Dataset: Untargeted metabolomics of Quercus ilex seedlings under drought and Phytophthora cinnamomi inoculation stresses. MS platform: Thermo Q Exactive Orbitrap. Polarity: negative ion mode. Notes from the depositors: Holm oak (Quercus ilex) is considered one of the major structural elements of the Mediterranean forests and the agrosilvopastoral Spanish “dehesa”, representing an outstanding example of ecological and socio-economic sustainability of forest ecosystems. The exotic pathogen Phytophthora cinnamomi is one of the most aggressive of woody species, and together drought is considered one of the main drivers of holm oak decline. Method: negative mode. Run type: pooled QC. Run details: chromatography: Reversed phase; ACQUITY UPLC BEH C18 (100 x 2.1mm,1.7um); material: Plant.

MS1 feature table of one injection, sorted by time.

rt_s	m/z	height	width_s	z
1	241.8917	6.4e6	22	-
1	89.0242	9.6e5	2	-
3	207.9308	6.1e6	23	-
6	309.8789	1.3e6	22	-
6	78.9589	5.0e6	3	-
6	89.0242	1.0e6	5	-
7	96.9601	1.9e6	2	-
8	142.9747	2.1e6	4	-
8	112.9894	2.1e6	22	-
8	91.0036	6.7e6	2	-
8	117.9284	1.3e6	1	-
9	78.9589	5.0e6	2	-
9	198.9360	3.9e6	22	-
10	235.9257	8.3e6	22	-
12	78.9589	4.7e6	2	-
13	248.9599	1.1e6	22	-
15	89.0243	1.1e6	4	-
16	216.9280	5.4e6	22	-
16	78.9589	5.1e6	5	-
16	142.9748	2.3e6	11	-
16	145.9305	1.4e6	8	-
16	117.9285	1.4e6	14	-
16	89.0243	1.0e6	3	-
16	232.9439	1.2e6	22	1
17	113.9886	7.1e6	2	1
17	154.9280	1.6e6	22	-
18	91.0036	8.2e6	2	-
19	113.9886	7.0e6	2	-
20	78.9589	4.8e6	3	-
20	96.9600	2.2e6	5	-
21	190.9281	2.2e6	22	-
22	78.9589	4.5e6	2	-
22	231.9312	1.8e6	3	-
22	237.8972	1.1e6	3	-
22	159.9789	3.3e6	1	-
22	262.9210	2.3e6	1	-
22	212.9384	1.5e6	2	-
22	232.9313	1.3e6	1	-
22	184.9434	1.1e6	1	-
22	256.9547	1.0e6	1	-
23	164.9441	3.8e6	2	-
23	148.9494	3.1e6	2	1
23	275.9055	2.1e6	2	1
23	100.9334	1.8e6	6	-
23	192.9390	1.8e6	2	-
23	226.9272	1.3e6	1	-
23	278.9243	5.9e6	2	1
23	392.9047	2.3e6	2	1
23	322.9407	1.5e6	3	1
23	292.9578	1.3e6	3	-
23	324.9297	1.0e6	2	-
23	408.9331	9.4e5	2	-
23	264.9630	9.4e5	3	-
23	389.8859	9.2e5	2	1
23	294.9018	8.8e5	2	1
23	262.9298	4.1e6	3	1
24	332.9376	9.9e5	3	1
24	603.8826	1.0e6	2	-
24	731.8805	9.4e5	2	1
24	502.9170	8.2e6	2	1
24	516.8961	8.1e6	2	1
24	501.9203	7.3e6	2	-
24	114.9883	6.5e6	2	1
24	472.9240	6.2e6	2	-
24	276.9534	4.9e6	3	-
24	473.9251	4.0e6	2	-
24	474.9220	3.8e6	2	1
24	417.8917	3.2e6	2	-
24	418.8936	2.6e6	2	-
24	131.9842	2.5e6	3	1
24	588.9028	2.3e6	2	1
24	586.9042	2.3e6	2	-
24	358.9437	1.9e6	2	1
24	102.9886	1.9e6	3	-
24	587.9053	1.9e6	2	-
24	532.8735	1.8e6	2	1
24	602.8814	1.6e6	2	-
24	614.8988	1.6e6	2	-
24	616.8980	1.4e6	2	1
24	730.8794	1.3e6	2	2
24	488.9017	1.3e6	2	1
24	604.8801	1.2e6	2	1
24	729.8801	1.2e6	2	2
24	630.8762	1.2e6	2	-
24	615.8999	1.2e6	2	-
24	746.8555	1.1e6	2	1
24	426.9182	1.1e6	2	-
24	146.9609	9.7e5	3	-
24	419.8883	9.1e5	2	-
24	70.9987	8.8e5	2	-
24	292.9290	7.6e5	2	-
25	312.9027	1.1e6	2	1
25	531.8715	1.0e6	2	-
25	728.8799	8.4e5	2	-
25	115.9893	8.2e5	3	-
25	631.8771	8.2e5	2	-
25	745.8572	7.4e5	2	-
25	145.9415	1.3e6	3	-
25	408.9331	6.9e6	1	-
25	150.9826	6.6e6	2	-
